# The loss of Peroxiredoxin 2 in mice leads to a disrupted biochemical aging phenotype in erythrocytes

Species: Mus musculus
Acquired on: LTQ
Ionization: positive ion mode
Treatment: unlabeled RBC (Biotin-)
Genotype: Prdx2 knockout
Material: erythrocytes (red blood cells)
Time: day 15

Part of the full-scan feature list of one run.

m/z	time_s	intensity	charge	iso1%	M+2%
640.0	341	2.4e4	-	-	-
372.3	341	2.2e4	-	-	-
255.2	341	2.2e4	-	-	-
728.3	341	2.1e4	-	-	-
295.2	341	2.0e4	-	-	-
301.2	341	1.9e4	-	-	-
848.9	341	1.9e4	-	-	-
347.3	341	1.8e4	-	-	-
227.1	341	1.8e4	-	-	-
569.1	341	1.8e4	-	-	-
621.9	341	1.6e4	-	-	-
273.2	341	1.6e4	-	-	-
288.1	341	1.5e4	-	-	-
327.3	341	1.5e4	-	-	-
406.2	341	1.5e4	-	-	-
269.2	341	1.5e4	-	-	-
494.3	341	1.5e4	-	-	-
352.2	341	1.5e4	-	-	-
464.3	341	1.4e4	-	-	-
303.3	341	1.4e4	-	-	-
460.2	341	1.3e4	-	-	-
465.2	341	1.3e4	-	-	-
777.5	341	1.2e4	-	-	-
249.3	341	1.2e4	-	-	-
296.3	341	1.1e4	-	-	-
287.2	341	1.1e4	-	-	-
446.4	341	1.1e4	-	-	-
444.5	341	1.1e4	-	-	-
263.3	341	9.9e3	-	-	-
153.1	341	8.3e3	-	-	-
846.3	341	5.4e4	1	24	-
435.4	341	5.1e4	1	31	-
307.1	341	4.8e4	-	-	-
362.2	341	4.7e4	-	-	-
361.4	341	3.5e4	-	-	-
822.1	341	2.4e4	-	-	-
780.3	341	2.2e4	-	-	-
447.3	341	2.1e4	-	-	-
501.7	341	2.1e4	-	-	-
172.2	341	2.1e4	-	-	-
